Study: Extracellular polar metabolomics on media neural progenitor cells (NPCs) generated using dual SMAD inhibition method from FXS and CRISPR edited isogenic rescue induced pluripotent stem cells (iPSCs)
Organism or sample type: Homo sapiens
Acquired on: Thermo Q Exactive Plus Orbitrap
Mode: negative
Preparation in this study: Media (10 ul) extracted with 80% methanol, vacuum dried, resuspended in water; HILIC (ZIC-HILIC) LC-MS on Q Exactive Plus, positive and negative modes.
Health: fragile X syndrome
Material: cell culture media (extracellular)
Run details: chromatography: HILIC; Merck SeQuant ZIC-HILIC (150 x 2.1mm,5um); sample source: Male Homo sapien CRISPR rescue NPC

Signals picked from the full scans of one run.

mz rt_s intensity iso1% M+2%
203.093 730 1.1e5 - -
130.040 731 7.0e5 7 12
90.008 731 6.9e5 - -
120.056 731 6.9e5 - -
82.028 731 6.9e5 - -
108.019 731 6.7e5 - -
159.067 731 6.6e5 - -
93.008 731 5.4e5 - -
186.078 731 5.2e5 - -
175.062 731 5.1e5 - -
124.050 731 5.0e5 - -
150.066 731 5.0e5 - -
110.035 731 4.8e5 - -
82.040 731 4.8e5 - -
147.067 731 4.8e5 - -
189.077 731 4.3e5 - -
162.066 731 4.0e5 - -
173.046 731 4.0e5 - -
149.046 731 3.9e5 - -
125.034 731 3.8e5 - -
202.073 731 3.8e5 - -
172.062 731 3.8e5 - -
187.062 731 3.6e5 - -
146.035 731 3.4e5 - -
99.019 731 3.4e5 - -
160.051 731 3.2e5 - -
119.024 731 3.1e5 - -
198.078 731 3.1e5 - -
177.077 731 3.1e5 - -
133.040 731 3.0e5 14 -
164.046 731 3.0e5 - -
144.056 731 2.9e5 - -
135.030 731 2.6e5 - -
138.066 731 2.6e5 - -
173.082 731 2.5e5 - -
184.062 731 2.5e5 - -
94.003 731 2.5e5 - -
123.019 731 2.4e5 - -
214.073 731 2.3e5 - -
201.077 731 2.3e5 - -
135.055 731 2.3e5 - -
97.039 731 2.2e5 - -
158.046 731 2.2e5 - -
160.062 731 2.2e5 - -
152.045 731 2.2e5 - -
166.061 731 2.1e5 - -
213.089 731 2.0e5 - -
150.030 731 2.0e5 - -
96.008 731 2.0e5 - -
120.019 731 1.9e5 - -
138.030 731 1.9e5 - -
191.057 731 1.9e5 - -
147.030 731 1.8e5 - -
114.018 731 1.8e5 - -
174.066 731 1.7e5 - -
188.057 731 1.7e5 - -
119.060 731 1.7e5 - -
212.094 731 1.7e5 - -
135.066 731 1.6e5 - -
178.061 731 1.6e5 - -
228.089 731 1.5e5 - -
176.057 731 1.5e5 - -
134.071 731 1.5e5 - -
140.045 731 1.5e5 - -
162.078 731 1.5e5 - -
196.062 731 1.4e5 - -
158.035 731 1.4e5 - -
161.082 731 1.4e5 - -
172.949 731 1.4e5 - -
200.057 731 1.4e5 - -
135.019 731 1.4e5 - -
205.072 731 1.4e5 - -
76.003 731 1.3e5 - -
172.969 731 1.3e5 - -
164.082 731 1.3e5 - -
137.046 731 1.3e5 - -
98.035 731 1.3e5 - -
211.073 731 1.3e5 - -
151.061 731 1.2e5 - -
176.046 731 1.2e5 - -
169.051 731 1.2e5 - -
199.073 731 1.2e5 - -
104.024 731 1.2e5 - -
177.041 731 1.2e5 - -
162.030 731 1.1e5 - -
155.035 731 1.1e5 - -
142.040 731 1.1e5 - -
158.071 731 1.1e5 - -
176.082 731 1.1e5 - -
172.051 731 1.1e5 - -
203.057 731 1.0e5 - -
146.045 731 1.0e5 - -
243.100 731 1.0e5 - -
149.035 731 1.0e5 - -
79.029 731 1.0e5 - -
229.084 731 1.0e5 - -
84.019 731 9.9e4 - -
180.077 731 9.9e4 - -
217.073 731 9.4e4 - -
115.014 731 9.3e4 - -
255.100 731 9.2e4 - -
218.068 731 9.0e4 - -
94.040 731 9.0e4 - -
108.032 731 8.8e4 - -
115.029 731 8.6e4 - -
232.084 731 8.4e4 - -
126.030 731 8.2e4 - -
126.019 731 8.2e4 - -
189.041 731 8.2e4 - -
153.030 731 8.2e4 - -
165.066 731 8.1e4 - -
240.089 731 8.0e4 - -
144.019 731 7.9e4 - -
100.003 731 7.8e4 - -
223.073 731 7.6e4 - -
212.057 731 7.4e4 - -
244.084 731 7.4e4 - -
267.100 731 7.2e4 - -
97.003 731 7.2e4 - -
174.041 731 7.0e4 - -
218.104 731 7.0e4 - -
167.057 731 7.0e4 - -
141.029 731 6.9e4 - -
197.083 731 6.8e4 - -
164.057 731 6.7e4 - -
141.066 731 6.7e4 - -
201.089 731 6.7e4 - -
192.077 731 6.5e4 - -
207.088 731 6.2e4 - -
215.093 731 6.0e4 - -
227.068 731 5.8e4 - -
221.067 731 5.8e4 - -
206.068 731 5.7e4 - -
152.034 731 5.4e4 - -
185.082 732 1.5e5 - -
183.067 732 1.3e5 - -
185.046 732 8.9e4 - -
170.046 732 8.3e4 - -
118.004 732 8.2e4 - -
213.078 732 7.7e4 - -
88.969 732 7.4e4 - -
190.062 732 6.9e4 - -
235.921 732 6.0e4 - -
117.045 732 5.8e4 - -
226.073 734 9.9e4 - -
153.066 734 5.5e4 - -
170.942 735 4.9e5 - -
152.970 735 5.6e4 - -
94.992 737 3.9e5 - -
392.864 737 9.7e4 - -
133.051 740 3.0e5 - -
172.965 741 1.5e5 - -
103.998 741 6.1e4 - -
172.969 743 1.6e5 - -
154.050 743 5.9e4 - -
94.972 744 7.4e4 - -
153.066 744 5.4e4 - -
172.950 745 1.4e5 - -
94.992 747 4.7e5 - -
94.976 747 1.8e5 - -
156.066 747 5.9e4 - -
313.186 750 4.3e5 13 -
255.040 750 9.4e4 - -
203.088 750 8.8e4 - -
166.017 750 6.5e4 - -
379.031 750 1.4e5 20 -
397.041 751 2.2e5 - -
209.009 751 1.3e5 - -
341.046 751 5.9e4 25 -
321.060 751 1.2e5 - -
320.063 754 2.3e5 14 -
185.090 754 1.6e5 - -
146.094 754 9.8e4 - -
126.055 755 3.8e5 - -
219.066 755 9.1e4 - -
94.976 758 1.8e5 - -
100.003 758 5.6e4 - -
94.970 758 5.5e4 - -
139.039 760 6.9e4 - -
96.044 760 6.8e4 - -
235.953 760 5.5e4 - -
169.051 761 9.5e4 - -
91.029 763 6.6e5 - -
80.964 763 5.9e5 - -
133.051 763 4.3e5 - -
146.035 763 2.0e5 - -
201.077 763 1.5e5 - -
228.089 763 1.3e5 - -
120.019 763 1.3e5 - -
150.030 763 1.2e5 - -
166.061 763 1.2e5 - -
212.094 763 1.2e5 - -
156.056 763 1.1e5 - -
89.013 763 1.0e5 - -
199.062 763 9.7e4 - -
146.054 763 9.6e4 - -
132.019 763 9.5e4 - -
158.035 763 9.4e4 - -
205.072 763 9.4e4 - -
203.093 763 9.2e4 - -
135.019 763 9.0e4 - -
118.003 763 8.8e4 - -
142.040 763 8.7e4 - -
96.055 763 8.5e4 - -
177.041 763 8.0e4 - -
191.093 763 7.8e4 - -
155.035 763 7.6e4 - -
162.030 763 7.5e4 - -
212.057 763 7.1e4 - -
182.046 763 6.9e4 - -
173.960 763 6.2e4 - -
180.077 763 6.2e4 - -
176.082 763 5.8e4 - -
188.093 763 5.7e4 - -
219.088 763 5.5e4 - -
165.077 764 7.4e4 - -
149.035 764 6.9e4 - -
151.061 764 6.0e4 - -
107.024 766 3.7e5 - -
108.019 766 3.5e5 - -
164.046 766 1.8e5 - -
172.949 766 1.6e5 - -
138.066 766 1.5e5 - -
94.003 766 1.3e5 - -
134.071 766 1.2e5 - -
138.030 766 1.1e5 - -
188.057 766 1.0e5 - -
176.046 766 8.6e4 - -
140.045 766 8.2e4 - -
199.073 766 7.7e4 - -
217.073 766 7.5e4 - -
110.043 766 7.5e4 - -
98.035 766 7.3e4 - -
115.014 766 7.1e4 - -
104.024 766 6.9e4 - -
126.019 766 6.9e4 - -
94.040 766 6.2e4 - -
155.045 766 6.0e4 - -
192.078 766 5.8e4 - -
117.045 766 5.7e4 - -
97.003 766 5.6e4 - -
79.029 766 5.5e4 - -
94.992 768 4.9e5 - -
232.936 770 6.9e4 - -
341.192 771 1.5e5 13 -
232.936 771 6.6e4 - -
173.961 774 6.3e4 - -
91.029 776 5.6e5 - -
133.051 776 4.0e5 - -
172.965 776 1.5e5 - -
135.019 776 9.8e4 - -
178.072 776 9.6e4 - -
177.041 776 9.1e4 - -
199.073 776 8.6e4 - -
158.035 776 8.2e4 - -
203.057 776 7.8e4 - -
109.003 776 7.1e4 - -
199.062 776 6.9e4 - -
170.082 776 6.6e4 - -
172.051 776 6.4e4 - -
211.073 776 6.4e4 - -
118.003 776 6.1e4 - -
118.021 776 5.7e4 - -
133.050 780 2.9e5 - -
135.067 780 6.9e4 - -
173.113 780 6.1e4 - -
142.040 780 5.6e4 - -
485.027 781 8.7e4 23 -
213.084 781 7.3e4 - -
347.216 783 3.2e5 14 -
347.070 783 2.0e5 - -
695.440 783 1.6e5 31 5
565.294 783 1.3e5 - -
92.974 783 6.2e4 - -
521.328 783 5.0e5 21 3
543.295 783 7.7e4 41 20
156.077 784 5.6e5 - -
91.029 784 5.1e5 - -
195.086 784 4.0e5 - -
174.101 784 2.8e5 - -
559.275 784 7.9e4 - -
391.180 784 7.7e4 - -
162.022 784 6.0e4 - -
133.050 786 3.6e5 - -
173.096 786 1.4e5 - -
200.093 786 9.1e4 - -
203.093 786 8.0e4 - -
211.073 786 7.6e4 - -
155.035 786 6.7e4 - -
149.035 786 6.7e4 - -
213.078 786 6.5e4 - -
78.973 786 6.1e4 - -
182.046 786 6.0e4 - -
177.041 786 5.6e4 - -
188.093 786 5.4e4 - -
515.221 787 1.2e5 23 -
343.064 787 7.4e4 - -
377.086 787 7.0e4 - -
178.058 789 1.9e5 - -
154.061 789 1.7e5 - -
229.062 789 1.0e5 - -
384.192 789 7.4e4 - -
106.980 789 7.3e4 - -
91.029 792 4.8e5 - -
133.050 792 3.1e5 - -
94.950 792 7.1e4 - -
173.961 792 6.2e4 - -
74.992 793 1.8e5 - -
235.078 793 9.8e4 - -
136.935 794 7.2e4 - -
147.029 796 6.4e4 - -
166.017 796 5.6e4 - -
136.039 797 6.5e4 - -
98.035 797 5.9e4 - -
272.883 798 9.9e4 - -
94.976 799 1.7e5 - -
172.950 800 1.7e5 - -
117.927 800 7.1e4 - -
154.940 800 5.7e4 - -
94.976 804 1.6e5 - -
110.071 804 9.0e4 - -
232.937 804 6.9e4 - -
138.055 807 6.7e4 - -
154.940 807 5.5e4 - -
173.961 807 5.4e4 - -
114.932 810 2.9e5 - -
134.071 810 8.6e4 - -
142.040 810 7.6e4 - -
113.935 810 6.8e4 - -
188.093 810 5.4e4 - -
79.956 812 6.3e4 - -
232.937 812 5.8e4 - -
91.029 813 5.1e5 - -
133.051 813 3.5e5 - -
94.003 813 1.3e5 - -
76.003 813 5.8e4 - -
84.019 815 5.8e4 - -
155.045 816 6.1e4 - -
94.992 817 5.9e5 - -
146.054 817 9.5e4 - -
151.061 817 8.0e4 - -
158.035 817 7.7e4 - -
169.051 817 7.3e4 - -
212.057 817 6.8e4 - -
188.093 817 6.3e4 - -
137.046 817 5.9e4 - -
153.030 817 5.6e4 - -
176.082 817 5.5e4 - -
133.050 819 4.4e5 - -
89.013 819 1.2e5 - -
185.046 819 9.9e4 - -
232.937 819 7.8e4 - -
155.035 819 7.2e4 - -
170.046 819 7.0e4 - -
165.066 819 6.4e4 - -
293.891 820 3.5e5 - -
172.949 820 1.5e5 - -
173.961 823 5.8e4 - -
94.992 825 6.2e5 - -
232.936 826 5.9e4 - -
370.869 826 4.1e5 - -
172.964 828 1.3e5 - -
372.866 828 8.0e4 - -
156.954 828 5.4e4 - -
97.003 829 6.1e4 - -
79.029 829 5.4e4 - -
162.030 831 1.1e5 - -
158.071 831 8.7e4 - -
212.094 831 8.7e4 - -
153.030 831 7.8e4 - -
177.041 831 6.9e4 - -
76.003 831 6.5e4 - -
180.077 831 6.4e4 - -
215.093 831 6.3e4 - -
190.062 831 6.2e4 - -
94.992 832 6.3e5 - -
371.869 832 1.0e5 - -
135.011 832 7.6e4 - -
133.051 833 3.9e5 - -
94.976 833 1.5e5 - -
200.094 833 1.1e5 - -
204.089 833 8.6e4 - -
118.003 833 6.5e4 - -
212.057 833 5.6e4 - -
213.078 835 8.4e4 - -
211.073 835 8.0e4 - -
142.040 835 7.5e4 - -
126.030 835 6.2e4 - -
218.068 835 5.7e4 - -
172.964 836 1.3e5 - -
232.937 836 6.9e4 - -
134.959 838 6.5e4 - -
94.976 839 1.5e5 - -
76.003 841 8.3e4 - -
174.946 841 7.8e4 - -
98.035 841 7.3e4 - -
97.003 841 6.2e4 - -
91.029 842 6.5e5 - -
94.003 842 1.5e5 - -
151.061 842 7.2e4 - -
